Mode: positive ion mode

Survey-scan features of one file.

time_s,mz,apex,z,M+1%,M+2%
545,109.515,6.1e0,-,-,-
546,295.078,2.1e1,-,-,-
546,591.018,1.7e1,-,-,-
546,239.002,1.1e1,-,-,-
547,293.037,1.4e1,-,-,-
547,127.039,1.4e1,-,-,-
547,392.129,9.3e0,-,-,-
547,129.056,9.1e0,-,-,-
547,514.051,8.3e0,-,-,-
547,327.030,6.1e0,-,-,-
547,177.054,5.1e0,-,-,-
548,185.921,1.7e1,-,-,-
548,792.375,1.0e1,-,-,-
549,251.018,1.7e1,-,-,-
549,591.035,1.4e1,-,-,-
549,248.016,7.1e0,-,-,-
549,153.126,6.1e0,-,-,-
550,128.954,1.2e1,-,-,-
550,124.960,8.5e0,-,-,-
551,385.160,2.0e1,-,-,-
551,425.134,1.9e1,-,-,-
551,184.928,1.5e1,-,-,-
551,293.024,1.3e1,-,-,-
551,158.006,1.3e1,-,-,-
551,118.962,8.1e0,-,-,-
551,506.089,7.1e0,-,-,-
552,147.065,1.3e1,-,-,-
552,156.990,1.0e1,-,-,-
553,126.967,1.1e1,-,-,-
554,223.987,1.1e1,-,-,-
554,189.923,1.1e1,-,-,-
555,110.976,1.3e1,-,-,-
555,102.008,6.1e0,-,-,-
555,254.856,5.1e0,-,-,-
556,178.992,1.9e1,-,-,-
556,281.049,9.1e0,-,-,-
557,109.966,1.5e1,-,-,-
557,119.959,1.4e1,-,-,-
557,118.962,8.1e0,-,-,-
557,100.618,3.0e0,-,-,-
559,142.989,1.5e1,-,-,-
559,100.959,1.5e1,-,-,-
559,236.934,5.1e0,-,-,-
560,121.066,1.0e1,-,-,-
560,105.071,4.3e0,-,-,-
561,108.961,1.5e1,-,-,-
561,101.071,1.3e1,-,-,-
561,156.992,6.6e0,-,-,-
562,128.949,1.4e1,-,-,-
563,241.882,2.0e1,-,-,-
563,282.226,5.1e0,-,-,-
564,130.963,1.6e1,-,-,-
565,113.013,1.0e1,-,-,-
565,260.887,6.1e0,-,-,-
565,174.960,5.6e0,-,-,-
565,171.148,5.1e0,-,-,-
565,466.223,4.1e0,-,-,-
566,108.514,1.6e1,-,-,-
566,111.519,1.1e1,-,-,-
566,295.881,9.1e0,-,-,-
566,112.515,7.1e0,-,-,-
567,142.991,2.2e1,-,-,-
568,102.506,1.8e1,-,-,-
569,297.078,1.4e1,-,-,-
570,185.923,1.7e1,-,-,-
570,119.956,1.2e1,-,-,-
570,300.885,8.1e0,-,-,-
570,109.514,6.1e0,-,-,-
572,144.964,9.6e0,-,-,-
572,156.996,9.1e0,-,-,-
572,211.425,6.1e0,-,-,-
573,418.213,1.0e1,-,-,-
573,153.122,7.1e0,-,-,-
573,171.152,5.1e0,-,-,-
574,182.959,2.0e1,-,-,-
574,252.861,1.1e1,-,-,-
574,118.954,6.1e0,-,-,-
576,112.959,1.6e1,-,-,-
576,100.466,8.3e0,-,-,-
576,208.945,5.1e0,-,-,-
578,153.955,1.4e1,-,-,-
578,183.921,1.3e1,-,-,-
578,118.964,7.1e0,-,-,-
578,103.962,6.1e0,-,-,-
579,245.881,1.2e1,-,-,-
579,142.964,1.1e1,-,-,-
579,124.959,9.9e0,-,-,-
579,111.969,9.2e0,-,-,-
579,116.968,9.1e0,-,-,-
579,183.965,7.4e0,-,-,-
581,128.950,1.5e1,-,-,-
581,223.987,1.0e1,-,-,-
584,155.965,7.1e0,-,-,-
586,109.968,1.9e1,-,-,-
586,181.924,1.5e1,-,-,-
586,250.866,1.3e1,-,-,-
586,303.865,8.2e0,-,-,-
587,181.928,1.5e1,-,-,-
587,189.922,1.3e1,-,-,-
588,147.936,1.0e1,-,-,-
588,124.964,1.0e1,-,-,-
588,109.514,6.1e0,-,-,-
589,185.920,1.7e1,-,-,-
589,265.887,1.2e1,-,-,-
589,266.890,4.7e0,-,-,-
591,128.954,1.7e1,-,-,-
591,102.507,1.3e1,-,-,-
591,244.888,9.1e0,-,-,-
592,119.958,1.7e1,-,-,-
592,153.127,1.6e1,-,-,-
592,118.959,9.1e0,-,-,-
592,149.024,8.6e0,-,-,-
592,242.890,6.1e0,-,-,-
593,178.995,1.7e1,-,-,-
593,100.068,6.1e0,-,-,-
593,256.226,5.1e0,-,-,-
594,158.002,1.1e1,-,-,-
595,109.514,6.1e0,-,-,-
595,223.980,6.1e0,-,-,-
595,411.754,4.1e0,-,-,-
596,114.964,2.2e1,-,-,-
596,294.892,4.1e0,-,-,-
596,359.768,3.2e0,-,-,-
597,111.520,1.6e1,-,-,-
597,116.966,1.0e1,-,-,-
597,112.516,1.0e1,-,-,-
598,223.062,5.1e0,-,-,-
599,108.962,2.0e1,-,-,-
599,178.989,1.3e1,-,-,-
599,159.972,8.1e0,-,-,-
600,112.957,1.7e1,-,-,-
600,102.506,1.5e1,-,-,-
600,153.124,1.2e1,-,-,-
600,313.902,1.1e1,-,-,-
601,250.866,1.5e1,-,-,-
601,128.950,1.4e1,-,-,-
601,109.097,8.1e0,-,-,-
602,102.009,8.1e0,-,-,-
603,153.959,1.4e1,-,-,-
603,306.888,1.3e1,-,-,-
604,245.877,1.7e1,-,-,-
604,153.128,1.6e1,-,-,-
605,164.984,7.1e0,-,-,-
606,301.873,4.1e0,-,-,-
607,288.252,9.9e0,-,-,-
607,100.466,5.1e0,-,-,-
608,417.177,1.8e1,-,-,-
608,162.990,1.8e1,-,-,-
608,107.085,1.6e1,-,-,-
608,101.069,1.2e1,-,-,-
608,108.964,9.1e0,-,-,-
609,185.922,1.9e1,-,-,-
609,100.962,1.7e1,-,-,-
609,130.966,1.4e1,-,-,-
609,149.131,1.2e1,-,-,-
609,189.928,1.1e1,-,-,-
609,149.026,6.1e0,-,-,-
609,100.095,4.1e0,-,-,-
610,114.967,1.9e1,-,-,-
610,121.100,1.6e1,-,-,-
610,136.122,1.1e1,-,-,-
611,102.504,1.7e1,-,-,-
611,250.857,9.1e0,-,-,-
611,133.926,6.1e0,-,-,-
612,360.317,6.1e0,-,-,-
613,254.215,2.0e1,-,-,-
613,151.098,1.7e1,-,-,-
613,347.302,1.1e1,-,-,-
613,195.989,5.1e0,-,-,-
614,111.519,2.0e1,-,-,-
614,124.960,9.1e0,-,-,-
614,366.148,6.1e0,-,-,-
614,165.982,4.1e0,-,-,-
615,102.507,1.6e1,-,-,-
615,151.095,1.4e1,-,-,-
615,109.101,1.2e1,-,-,-
616,107.080,1.3e1,-,-,-
616,250.862,1.2e1,-,-,-
616,297.083,8.1e0,-,-,-
616,100.281,2.4e0,-,-,-
617,181.928,1.4e1,-,-,-
617,110.976,8.1e0,-,-,-
617,128.029,8.1e0,-,-,-
618,144.961,9.1e0,-,-,-
619,241.887,1.3e1,-,-,-
620,250.862,1.2e1,-,-,-
620,153.955,1.2e1,-,-,-
620,286.906,7.1e0,-,-,-
620,102.085,4.1e0,-,-,-
621,241.881,2.0e1,-,-,-
621,149.932,1.6e1,-,-,-
621,128.953,1.1e1,-,-,-
621,291.890,1.1e1,-,-,-
621,159.966,1.1e1,-,-,-
621,100.438,7.1e0,-,-,-
621,109.510,6.9e0,-,-,-
622,103.961,1.2e1,-,-,-
623,184.924,1.7e1,-,-,-
623,293.884,1.1e1,-,-,-
623,161.969,9.1e0,-,-,-
623,100.146,5.1e0,-,-,-
624,112.956,1.3e1,-,-,-
624,189.925,1.2e1,-,-,-
625,245.884,1.4e1,-,-,-
625,258.901,9.4e0,-,-,-
627,128.951,1.7e1,-,-,-
627,181.925,1.2e1,-,-,-
627,118.960,7.1e0,-,-,-
628,354.283,1.7e1,-,-,-
628,252.860,1.4e1,-,-,-
628,391.286,1.0e1,-,-,-
628,355.282,9.1e0,-,-,-
628,126.968,7.6e0,-,-,-
628,112.516,6.1e0,-,-,-
629,110.975,1.1e1,-,-,-
629,179.069,7.1e0,-,-,-
629,100.166,4.3e0,-,-,-
630,281.238,6.1e0,-,-,-
632,187.925,2.0e1,-,-,-
632,110.955,5.1e0,-,-,-
633,102.505,1.4e1,-,-,-
633,185.984,1.0e1,-,-,-
633,109.965,8.1e0,-,-,-
633,202.423,7.1e0,-,-,-
634,135.968,1.8e1,-,-,-
634,100.343,9.1e0,-,-,-
635,250.862,1.6e1,-,-,-
635,147.931,1.0e1,-,-,-
637,109.969,1.2e1,-,-,-
637,187.984,6.6e0,-,-,-
638,153.959,1.2e1,-,-,-
638,144.962,1.1e1,-,-,-
639,114.964,2.1e1,-,-,-
639,119.960,1.2e1,-,-,-
641,241.883,2.0e1,-,-,-
641,116.966,1.4e1,-,-,-
641,178.992,1.1e1,-,-,-
643,185.927,1.3e1,-,-,-
643,158.000,1.1e1,-,-,-
643,244.886,1.0e1,-,-,-
643,103.961,8.1e0,-,-,-
644,245.883,1.5e1,-,-,-
644,223.062,7.1e0,-,-,-
644,254.853,6.1e0,-,-,-
644,101.097,3.2e0,-,-,-
645,183.926,1.0e1,-,-,-
645,256.855,5.1e0,-,-,-
645,101.242,3.0e0,-,-,-
646,147.951,1.1e1,-,-,-
646,153.128,8.1e0,-,-,-
646,108.956,8.1e0,-,-,-
646,163.969,6.1e0,-,-,-
647,111.520,1.8e1,-,-,-
647,149.026,6.6e0,-,-,-
647,110.017,6.1e0,-,-,-
649,100.959,1.7e1,-,-,-
649,102.509,1.6e1,-,-,-
649,108.514,1.3e1,-,-,-
649,181.929,1.2e1,-,-,-
649,109.969,1.0e1,-,-,-
650,108.963,1.1e1,-,-,-
650,189.925,7.5e0,-,-,-
652,112.962,1.6e1,-,-,-
652,111.968,8.1e0,-,-,-
652,211.431,7.1e0,-,-,-
652,179.068,5.1e0,-,-,-
653,183.919,6.1e0,-,-,-
654,147.946,1.7e1,-,-,-
654,101.072,1.5e1,-,-,-
654,113.014,1.0e1,-,-,-
654,161.966,9.1e0,-,-,-
654,126.968,8.1e0,-,-,-
655,135.972,1.9e1,-,-,-
656,119.956,1.5e1,-,-,-
656,112.514,9.6e0,-,-,-
656,155.974,7.1e0,-,-,-
657,184.925,1.2e1,-,-,-
657,155.007,4.1e0,-,-,-
657,236.168,4.1e0,-,-,-
658,272.877,9.1e0,-,-,-
660,125.963,1.9e1,-,-,-
660,250.859,1.5e1,-,-,-
660,153.959,1.4e1,-,-,-
660,187.988,9.0e0,-,-,-
660,100.635,3.0e0,-,-,-
661,159.965,7.1e0,-,-,-
662,313.898,9.0e0,-,-,-
664,101.073,1.5e1,-,-,-
664,128.951,1.4e1,-,-,-
664,244.881,8.9e0,-,-,-
665,245.880,2.2e1,-,-,-
665,241.882,2.1e1,-,-,-
665,185.922,1.4e1,-,-,-
665,313.907,1.3e1,-,-,-
665,108.965,1.2e1,-,-,-
665,153.127,1.0e1,-,-,-
665,109.511,5.1e0,-,-,-
666,108.514,1.2e1,-,-,-
666,252.854,9.1e0,-,-,-
666,113.011,5.1e0,-,-,-
667,187.924,2.0e1,-,-,-
667,101.068,1.8e1,-,-,-
669,144.968,1.3e1,-,-,-
669,200.196,1.2e1,-,-,-
669,291.882,1.1e1,-,-,-
671,125.967,1.4e1,-,-,-
672,313.913,1.1e1,-,-,-
672,100.079,7.1e0,-,-,-
672,165.980,4.1e0,-,-,-
673,149.930,1.6e1,-,-,-
673,102.506,1.4e1,-,-,-
673,186.924,1.1e1,-,-,-
673,111.970,9.1e0,-,-,-
673,103.959,8.7e0,-,-,-
673,178.997,8.6e0,-,-,-
673,102.007,6.1e0,-,-,-
673,108.904,6.1e0,-,-,-
674,181.922,1.3e1,-,-,-
674,126.962,8.1e0,-,-,-
674,306.888,7.7e0,-,-,-
675,149.935,2.0e1,-,-,-
675,135.969,1.7e1,-,-,-
675,184.921,1.3e1,-,-,-
676,159.973,8.1e0,-,-,-
676,146.956,5.1e0,-,-,-
676,102.958,3.0e0,-,-,-
678,153.955,1.4e1,-,-,-
678,297.077,1.2e1,-,-,-
678,252.863,8.1e0,-,-,-
679,112.958,1.3e1,-,-,-
679,109.966,9.1e0,-,-,-
679,128.030,7.1e0,-,-,-
680,111.521,1.1e1,-,-,-
680,130.965,7.1e0,-,-,-
682,187.927,2.1e1,-,-,-
682,102.089,7.1e0,-,-,-
683,293.881,1.0e1,-,-,-
684,101.072,1.6e1,-,-,-
685,135.972,2.0e1,-,-,-
686,149.931,1.1e1,-,-,-
686,111.965,9.1e0,-,-,-
688,119.960,1.4e1,-,-,-
688,124.963,1.1e1,-,-,-
689,281.048,1.0e1,-,-,-
689,153.120,5.8e0,-,-,-
690,156.985,8.1e0,-,-,-
690,161.969,7.1e0,-,-,-
691,184.927,1.5e1,-,-,-
691,109.973,9.1e0,-,-,-
691,108.961,7.1e0,-,-,-
691,223.066,5.1e0,-,-,-
692,159.964,8.1e0,-,-,-
692,100.315,5.1e0,-,-,-
693,140.951,2.2e1,-,-,-
693,245.879,1.5e1,-,-,-
694,125.969,1.3e1,-,-,-
694,108.957,8.1e0,-,-,-
695,142.994,1.6e1,-,-,-
695,118.962,8.1e0,-,-,-
695,246.878,4.1e0,-,-,-
695,100.708,3.0e0,-,-,-
696,133.928,7.1e0,-,-,-
697,185.926,1.4e1,-,-,-
697,108.513,1.3e1,-,-,-
697,130.970,7.1e0,-,-,-
698,111.519,1.0e1,-,-,-
698,183.925,9.1e0,-,-,-
698,211.430,5.1e0,-,-,-
698,100.230,4.1e0,-,-,-
699,171.147,8.1e0,-,-,-
700,267.899,1.2e1,-,-,-
700,179.064,5.1e0,-,-,-
701,284.915,9.1e0,-,-,-
701,297.075,8.2e0,-,-,-
702,154.969,2.0e1,-,-,-
702,171.147,8.1e0,-,-,-
702,155.970,5.1e0,-,-,-
703,102.507,1.6e1,-,-,-
703,100.957,1.4e1,-,-,-
704,281.050,9.1e0,-,-,-
704,106.906,6.1e0,-,-,-
705,391.804,6.1e0,-,-,-
706,128.034,7.1e0,-,-,-
707,245.880,1.7e1,-,-,-
707,188.972,8.1e0,-,-,-
707,102.129,4.1e0,-,-,-
708,100.668,3.6e0,-,-,-
709,616.467,1.4e1,-,-,-
709,282.273,1.1e1,-,-,-
709,108.966,7.1e0,-,-,-
709,128.951,7.1e0,-,-,-
710,250.858,1.3e1,-,-,-
710,293.888,1.2e1,-,-,-
710,109.971,9.1e0,-,-,-
710,179.069,6.1e0,-,-,-
710,161.968,6.1e0,-,-,-
711,202.423,4.1e0,-,-,-
712,112.966,1.1e1,-,-,-
712,674.507,5.1e0,-,-,-
713,125.963,1.2e1,-,-,-
